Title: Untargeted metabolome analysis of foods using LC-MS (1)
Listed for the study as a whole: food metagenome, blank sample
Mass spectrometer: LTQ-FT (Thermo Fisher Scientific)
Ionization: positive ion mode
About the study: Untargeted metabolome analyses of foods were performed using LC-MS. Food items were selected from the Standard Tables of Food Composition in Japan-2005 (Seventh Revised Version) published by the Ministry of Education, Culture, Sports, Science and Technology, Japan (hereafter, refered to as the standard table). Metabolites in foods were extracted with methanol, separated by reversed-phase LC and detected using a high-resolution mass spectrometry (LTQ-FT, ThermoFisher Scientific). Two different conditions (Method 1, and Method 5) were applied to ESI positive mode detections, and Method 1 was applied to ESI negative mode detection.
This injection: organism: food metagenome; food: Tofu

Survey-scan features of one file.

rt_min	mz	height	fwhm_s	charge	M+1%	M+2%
40.98	1006.740	1.0e5	17	-	-	-
40.98	838.945	9.7e4	17	-	-	-
40.98	858.447	6.9e4	17	-	-	-
40.98	858.849	6.1e4	14	-	-	-
40.98	858.647	5.8e4	17	-	-	-
40.98	715.708	4.9e4	20	-	-	-
40.98	719.241	2.9e4	17	-	-	-
40.98	715.541	2.9e4	14	-	-	-
41.06	411.140	2.2e4	23	-	-	-
41.15	653.280	3.3e4	19	1	33	-
41.21	936.991	8.6e4	20	2	121	-
41.21	587.235	5.7e4	48	1	33	-
41.21	729.543	3.6e4	29	-	-	-
41.21	605.246	2.5e4	25	-	-	-
41.28	729.972	1.4e5	19	-	-	-
41.28	851.299	1.3e5	19	3	97	-
41.28	729.828	1.2e5	24	-	-	-
41.28	851.129	9.7e4	19	3	129	-
41.28	729.684	8.9e4	15	-	-	-
41.28	730.115	8.8e4	22	-	-	-
41.28	730.260	6.2e4	19	-	-	-
41.28	638.974	3.8e4	22	-	-	-
41.28	730.402	3.4e4	19	-	-	-
41.28	638.726	3.2e4	22	-	-	-
41.28	638.599	3.2e4	19	2	68	-
41.28	840.295	3.1e4	22	-	-	-
41.28	850.963	3.0e4	15	-	-	-
41.28	962.244	2.4e4	53	-	-	-
41.28	306.169	2.1e4	15	-	-	-
41.28	580.298	2.0e4	19	-	-	-
41.33	719.533	1.4e5	39	-	-	-
41.33	1021.361	1.2e5	22	1	35	-
41.33	719.966	1.2e5	18	-	-	-
41.33	1007.351	1.2e5	14	-	-	-
41.33	265.143	1.0e5	22	-	-	-
41.33	839.959	9.8e4	22	-	-	-
41.33	720.109	8.3e4	18	-	-	-
41.33	629.970	7.0e4	15	-	-	-
41.33	630.096	7.0e4	18	-	-	-
41.33	629.845	6.8e4	18	-	-	-
41.33	629.718	5.6e4	26	2	54	-
41.33	720.253	5.0e4	18	-	-	-
41.33	840.128	4.9e4	18	-	-	-
41.33	1007.750	4.7e4	15	-	-	-
41.33	622.270	3.9e4	29	-	-	-
41.33	1021.949	3.2e4	19	-	-	-
41.39	595.166	9.0e4	22	1	26	-
41.39	748.362	6.9e4	17	2	94	-
41.39	962.229	3.0e4	44	-	-	-
41.39	748.644	1.9e4	25	-	-	-
41.46	860.189	1.2e5	17	2	68	-
41.46	652.133	8.9e4	21	2	66	-
41.46	464.591	7.6e4	21	2	35	-
41.46	462.176	5.8e4	14	-	-	-
41.46	1068.743	4.6e4	22	-	-	-
41.46	558.069	4.5e4	21	-	-	-
41.46	893.210	4.3e4	17	-	-	-
41.46	297.562	4.1e4	29	-	-	-
41.46	644.147	3.4e4	17	-	-	-
41.46	562.070	3.2e4	29	-	-	-
41.46	562.950	3.0e4	35	-	-	-
41.46	964.822	3.0e4	61	-	-	-
41.46	517.716	2.8e4	39	-	-	-
41.46	750.202	2.8e4	53	-	-	-
41.46	677.019	2.7e4	39	-	-	-
41.46	852.706	2.2e4	14	-	-	-
41.46	516.969	2.0e4	22	-	-	-
41.46	1122.334	1.9e4	39	-	-	-
41.51	510.218	4.3e4	15	-	-	-
41.51	843.090	3.7e4	30	-	-	-
41.51	612.644	2.7e4	66	-	-	-
41.51	475.182	2.2e4	11	-	-	-
41.51	959.672	2.2e4	30	-	-	-
41.57	994.514	1.1e5	15	-	-	-
41.57	863.241	6.8e4	27	1	35	-
41.57	927.641	5.1e4	17	-	-	-
41.57	351.177	3.0e4	20	-	-	-
41.57	560.323	2.2e4	35	-	-	-
41.57	1124.108	2.0e4	56	-	-	-
41.64	736.106	1.4e5	24	-	-	-
41.64	857.953	1.3e5	17	-	-	-
41.64	490.228	9.2e4	20	-	-	-
41.64	735.534	5.2e4	13	-	-	-
41.64	736.392	3.9e4	17	-	-	-
41.64	451.217	3.0e4	24	-	-	-
41.71	412.210	8.0e4	21	1	23	-
41.71	736.248	6.4e4	27	-	-	-
41.71	677.345	5.2e4	13	3	110	-
41.71	387.165	4.6e4	21	-	-	-
41.71	914.947	2.1e4	13	-	-	-
41.79	704.325	1.4e5	15	1	35	-
41.79	579.964	6.5e4	12	3	95	-
41.79	584.256	4.6e4	17	-	-	-
41.79	533.224	4.3e4	19	-	-	-
41.86	913.312	1.2e5	19	-	-	-
41.86	913.644	8.6e4	19	-	-	-
41.86	913.143	8.4e4	17	3	140	-
41.86	913.975	3.2e4	12	-	-	-
41.86	782.980	2.8e4	12	-	-	-
41.86	1019.791	2.4e4	12	-	-	-
41.86	912.972	2.3e4	15	-	-	-
41.91	665.171	9.4e4	24	1	30	-
41.91	783.267	3.2e4	15	-	-	-
41.91	783.123	2.9e4	15	-	-	-
41.91	814.092	2.5e4	14	3	81	-
41.95	943.694	6.0e4	14	-	-	-
41.95	943.493	4.2e4	18	-	-	-
41.95	786.414	2.9e4	14	3	133	-
41.95	943.293	2.1e4	10	-	-	-
41.99	1013.259	6.0e4	18	-	-	-
41.99	786.581	5.1e4	14	-	-	-
41.99	943.896	5.0e4	14	-	-	-
41.99	569.140	3.6e4	28	-	-	-
41.99	944.094	2.8e4	14	-	-	-
41.99	447.070	2.6e4	18	-	-	-
42.03	285.076	9.8e4	18	1	15	-
42.03	1043.268	8.1e4	18	-	-	-
42.03	391.087	3.6e4	28	-	-	-
42.03	790.078	3.2e4	15	3	184	-
42.03	373.077	2.1e4	33	-	-	-
42.03	720.246	2.0e4	15	-	-	-
42.08	779.139	1.5e5	20	-	-	-
42.08	779.340	1.4e5	20	-	-	-
42.08	778.939	1.3e5	20	1	32	-
42.08	614.172	1.0e5	20	1	26	-
42.08	779.538	9.2e4	20	-	-	-
42.08	973.676	7.1e4	16	-	-	-
42.08	779.739	5.8e4	16	-	-	-
42.08	531.244	5.4e4	10	-	-	-
42.08	973.423	4.6e4	23	2	93	-
42.08	829.350	3.6e4	15	-	-	-
42.08	866.521	2.8e4	28	2	113	-
42.16	252.087	1.2e5	29	1	11	-
42.16	778.739	6.6e4	20	-	-	-
42.16	813.275	3.8e4	18	-	-	-
42.16	877.464	3.3e4	16	-	-	-
42.16	441.233	2.6e4	24	-	-	-
42.26	313.118	5.6e4	22	-	-	-
42.26	443.191	5.5e4	23	-	-	-
42.26	813.443	4.9e4	19	-	-	-
42.26	478.222	4.1e4	18	-	-	-
42.26	514.218	3.1e4	23	-	-	-
42.26	976.130	1.8e4	22	-	-	-
42.33	665.284	6.1e4	42	-	-	-
42.40	1015.752	9.3e4	28	-	-	-
42.40	296.113	7.7e4	41	1	16	-
42.40	611.124	6.6e4	64	1	28	-
42.40	725.675	4.9e4	18	1	42	-
42.40	767.167	2.4e4	31	-	-	-
42.40	683.779	2.1e4	18	-	-	-
42.47	584.162	1.5e5	23	1	27	-
42.47	1015.947	1.3e5	18	-	-	-
42.47	726.248	1.3e5	23	-	-	-
42.47	1016.147	1.2e5	18	-	-	-
42.47	725.819	1.2e5	23	-	-	-
42.47	846.453	9.5e4	18	1	71	-
42.47	1016.342	9.0e4	17	-	-	-
42.47	726.391	7.7e4	23	-	-	-
42.47	1016.550	6.5e4	23	-	-	-
42.47	726.534	3.6e4	18	-	-	-
42.47	918.836	3.4e4	14	-	-	-
42.47	818.596	3.4e4	28	-	-	-
42.47	549.125	3.3e4	23	-	-	-
42.47	295.092	3.1e4	28	-	-	-
42.47	683.981	2.3e4	27	-	-	-
42.47	843.093	2.1e4	68	-	-	-
42.47	865.634	2.1e4	28	3	123	-
42.55	716.243	1.6e5	19	-	-	-
42.55	1002.342	1.5e5	19	-	-	-
42.55	715.526	1.1e5	19	1	35	-
42.55	716.386	8.1e4	19	-	-	-
42.55	766.402	8.0e4	15	1	51	-
42.55	1001.344	7.6e4	28	-	-	-
42.55	608.293	5.4e4	19	-	-	-
42.55	391.284	5.1e4	1592	-	-	-
42.55	512.203	2.8e4	27	-	-	-
42.55	818.454	2.1e4	28	-	-	-
42.63	337.139	6.4e4	28	-	-	-
42.63	373.113	5.3e4	23	-	-	-
42.63	552.266	3.1e4	23	-	-	-
42.63	535.239	3.0e4	24	-	-	-
42.63	517.228	2.2e4	19	-	-	-
42.72	838.439	1.4e5	18	1	7	-
42.72	838.582	1.3e5	23	-	-	-
42.72	838.724	1.1e5	18	-	-	-
42.72	540.743	7.9e4	19	2	50	-
42.72	838.293	6.8e4	23	-	-	-
42.72	838.867	6.5e4	18	-	-	-
42.72	867.816	3.9e4	19	-	-	-
42.72	666.288	2.2e4	42	-	-	-
42.72	887.139	2.0e4	30	-	-	-
42.72	911.279	1.9e4	28	-	-	-
42.79	610.271	7.7e4	21	-	-	-
42.79	697.161	6.0e4	21	1	30	-
42.79	554.151	5.4e4	21	1	27	-
42.79	839.012	4.4e4	18	-	-	-
42.87	585.325	7.1e4	16	-	-	-
42.87	642.364	3.0e4	26	-	-	-
42.87	526.221	3.0e4	39	-	-	-
42.87	225.112	2.7e4	16	-	-	-
42.93	588.172	2.7e4	16	-	-	-
42.99	382.114	5.1e4	26	-	-	-
42.99	793.869	4.3e4	21	-	-	-
42.99	794.015	3.7e4	21	-	-	-
42.99	794.304	2.0e4	18	-	-	-
42.99	665.172	1.9e4	35	1	41	-
43.05	651.266	1.2e5	21	1	32	-
43.05	633.256	1.0e5	22	1	34	-
43.05	794.161	4.6e4	18	-	-	-
43.05	241.107	4.0e4	21	-	-	-
43.05	876.180	3.4e4	36	-	-	-
43.05	925.857	2.8e4	18	3	162	-
43.05	793.723	2.7e4	22	-	-	-
43.13	779.141	1.6e5	27	1	11	-
43.13	779.340	1.3e5	27	-	-	-
43.13	778.941	1.3e5	27	1	30	-
43.13	779.540	1.1e5	27	-	-	-
43.13	973.673	9.8e4	27	2	70	-
43.13	273.076	9.6e4	22	-	-	-
43.13	486.209	8.9e4	22	-	-	-
43.13	866.040	8.7e4	23	-	-	-
43.13	866.179	8.7e4	23	-	-	-
43.13	865.895	8.1e4	23	-	-	-
43.13	613.141	7.9e4	23	-	-	-
43.13	973.421	6.4e4	32	2	117	-
43.13	758.035	6.4e4	19	-	-	-
43.13	779.740	6.2e4	27	-	-	-
43.13	895.967	6.0e4	15	-	-	-
43.13	866.316	5.8e4	40	-	-	-
43.13	778.739	5.6e4	27	-	-	-
43.13	757.784	5.1e4	23	-	-	-
43.13	757.908	5.0e4	23	-	-	-
43.13	895.796	4.4e4	19	3	126	-
43.13	866.457	3.6e4	36	-	-	-
43.13	876.332	3.3e4	28	-	-	-
43.13	766.786	2.9e4	22	-	-	-
43.13	973.179	2.9e4	28	-	-	-
43.13	766.661	2.4e4	32	2	65	-
43.13	613.841	2.3e4	33	-	-	-
43.13	540.244	2.2e4	19	-	-	-
43.22	975.479	1.0e5	19	-	-	-
43.22	975.733	9.4e4	19	-	-	-
43.22	917.825	9.4e4	23	-	-	-
43.22	786.851	8.0e4	23	-	-	-
43.22	918.159	6.9e4	23	-	-	-
43.22	786.994	6.8e4	24	-	-	-
43.22	227.128	6.5e4	24	-	-	-
43.22	787.138	6.3e4	19	-	-	-
43.22	917.660	6.2e4	19	3	158	-
43.22	905.655	5.9e4	20	-	-	-
43.22	786.708	4.9e4	19	-	-	-
43.22	757.656	2.4e4	28	-	-	-
43.22	959.677	2.1e4	100	-	-	-
43.30	905.821	1.6e5	20	3	166	-
43.30	776.548	1.5e5	40	-	-	-
43.30	777.134	9.7e4	29	-	-	-
43.30	906.655	6.4e4	29	-	-	-
43.30	643.307	5.8e4	14	2	69	-
43.30	538.128	5.5e4	24	1	24	-
43.30	777.275	4.7e4	20	-	-	-
43.30	777.419	3.5e4	20	-	-	-
43.30	992.515	2.3e4	15	-	-	-
43.46	455.249	4.8e4	18	-	-	-
43.46	531.243	3.5e4	27	-	-	-
43.46	889.830	2.2e4	25	-	-	-
43.46	764.335	2.0e4	54	-	-	-
43.53	775.541	1.1e5	44	-	-	-
43.53	969.675	1.1e5	48	-	-	-
43.53	614.176	9.7e4	22	1	30	-
43.53	969.425	8.7e4	43	2	104	-
43.53	391.088	5.7e4	21	-	-	-
43.53	808.765	5.3e4	18	3	99	-
43.53	970.920	4.7e4	21	-	-	-
43.53	652.094	3.2e4	13	-	-	-
43.60	969.172	4.1e4	58	-	-	-
43.60	647.245	3.9e4	20	-	-	-
43.60	583.131	3.9e4	54	-	-	-
43.60	827.339	3.2e4	16	-	-	-
43.67	781.166	4.1e4	15	-	-	-
43.67	781.043	3.5e4	19	-	-	-
43.67	781.291	3.0e4	25	-	-	-
43.67	780.915	1.9e4	19	2	95	-
43.73	807.890	7.8e4	15	2	67	-
43.73	772.160	7.8e4	25	-	-	-
43.73	772.411	7.5e4	21	-	-	-
43.73	772.283	6.5e4	21	-	-	-
43.73	807.639	5.3e4	21	2	117	-
43.73	434.144	4.6e4	15	-	-	-
43.73	978.538	2.7e4	29	-	-	-
43.73	764.537	2.5e4	48	-	-	-
43.73	833.228	2.4e4	19	-	-	-
43.73	229.144	2.3e4	25	-	-	-
43.79	876.757	1.5e5	26	-	-	-
43.79	882.336	1.5e5	21	-	-	-
43.79	876.484	1.4e5	26	-	-	-
43.79	876.620	1.4e5	35	-	-	-
43.79	882.611	1.2e5	26	-	-	-
43.79	974.940	1.2e5	17	-	-	-
43.79	876.901	1.2e5	23	-	-	-
43.79	975.142	1.1e5	17	-	-	-
43.79	767.167	9.8e4	31	-	-	-
43.79	767.293	8.7e4	26	-	-	-
43.79	767.042	8.4e4	27	2	52	-
43.79	975.543	6.5e4	13	-	-	-
43.79	772.034	3.9e4	30	-	-	-
43.79	767.670	2.4e4	36	-	-	-
43.79	970.415	2.1e4	17	-	-	-
43.85	758.413	1.3e5	32	-	-	-
43.85	758.161	1.2e5	32	2	51	-
43.85	273.076	1.0e5	18	-	-	-
43.85	758.036	8.0e4	28	2	127	-
43.85	867.035	6.9e4	32	-	-	-
43.85	766.917	5.0e4	30	2	117	-
43.85	758.790	3.1e4	39	-	-	-
43.85	674.258	2.8e4	28	-	-	-
43.85	602.187	2.7e4	18	-	-	-
43.85	757.908	2.7e4	32	-	-	-
43.85	674.033	2.5e4	36	-	-	-
43.85	503.213	2.0e4	32	-	-	-
43.94	758.286	1.4e5	32	-	-	-
43.94	886.424	1.3e5	25	-	-	-
43.94	866.894	1.3e5	23	-	-	-
43.94	886.025	4.8e4	23	-	-	-
43.94	758.915	2.3e4	23	-	-	-
44.03	779.540	1.6e5	21	-	-	-
44.03	886.624	1.5e5	21	-	-	-
44.03	584.163	1.1e5	25	1	28	-
44.03	973.673	1.0e5	21	-	-	-
44.03	886.225	1.0e5	25	-	-	-
44.03	886.823	9.6e4	21	-	-	-
44.03	778.739	9.0e4	21	-	-	-
44.03	779.739	7.9e4	21	-	-	-
44.03	973.422	6.9e4	21	2	121	-
44.03	887.025	5.8e4	25	-	-	-
44.03	974.176	5.7e4	21	-	-	-
44.03	973.174	4.4e4	25	-	-	-
44.03	695.183	3.2e4	19	-	-	-
44.11	802.439	9.4e4	22	1	47	-
44.11	531.243	6.2e4	19	-	-	-
44.11	921.008	5.0e4	21	-	-	-
44.11	962.223	4.7e4	50	-	-	-
44.11	611.234	3.2e4	35	-	-	-
44.11	767.932	2.4e4	25	-	-	-
44.20	703.320	7.8e4	17	-	-	-
44.20	553.119	6.3e4	21	-	-	-
44.20	495.114	3.1e4	55	-	-	-
44.20	515.213	3.0e4	17	-	-	-
44.27	757.331	2.2e4	16	-	-	-
44.32	781.544	5.9e4	19	-	-	-
44.32	772.921	4.9e4	35	-	-	-
44.32	781.419	4.5e4	25	2	63	-
44.32	767.035	2.1e4	21	-	-	-
44.32	796.400	2.0e4	14	-	-	-
44.38	883.040	1.6e5	25	-	-	-
44.38	996.504	7.8e4	16	-	-	-
44.38	772.538	7.3e4	25	2	53	-
44.38	772.666	6.8e4	30	-	-	-
44.38	613.141	6.1e4	25	1	26	-
44.38	941.332	5.6e4	21	-	-	-
44.38	781.670	4.4e4	30	-	-	-
44.38	996.906	4.2e4	21	-	-	-
44.38	773.162	2.7e4	13	-	-	-
44.44	940.928	1.6e5	18	-	-	-
44.44	940.526	1.2e5	18	1	35	-
44.44	883.183	1.2e5	26	-	-	-
44.44	941.130	1.2e5	18	-	-	-
44.44	940.327	5.2e4	18	-	-	-
44.44	379.150	1.9e4	18	-	-	-
44.53	447.128	1.2e5	19	-	-	-
44.53	973.403	2.2e4	26	-	-	-
44.61	371.206	1.1e5	24	-	-	-
44.61	688.319	1.1e5	15	-	-	-
44.61	537.125	1.0e5	50	1	23	-
44.61	554.156	4.5e4	45	-	-	-
44.61	844.164	2.9e4	27	-	-	-
44.61	535.181	2.9e4	23	-	-	-
44.61	844.314	2.9e4	29	-	-	-
44.70	844.024	3.2e4	24	-	-	-
44.78	969.174	1.2e5	36	-	-	-
44.78	764.737	6.3e4	34	-	-	-
44.78	373.113	6.1e4	22	-	-	-
44.78	764.536	5.7e4	39	-	-	-
44.78	764.338	4.6e4	39	-	-	-
44.78	955.416	3.2e4	31	2	75	-
44.78	413.181	2.7e4	19	-	-	-
44.86	1019.510	9.0e4	12	-	-	-
44.86	1019.315	8.9e4	15	-	-	-
44.86	1019.709	6.9e4	15	-	-	-
44.86	764.938	3.9e4	25	-	-	-
44.86	955.171	3.2e4	30	2	78	-
44.86	765.137	2.2e4	36	-	-	-
44.93	750.206	2.5e4	40	-	-	-
44.98	1095.210	3.4e4	32	2	94	-
45.04	619.205	4.3e4	15	-	-	-
45.04	1094.951	3.2e4	30	2	108	-
45.11	681.277	4.5e4	37	1	53	-
45.17	778.940	1.3e5	20	1	25	-
45.17	779.340	1.2e5	47	-	-	-
45.17	779.538	1.1e5	23	-	-	-
45.17	973.423	7.1e4	26	2	105	-
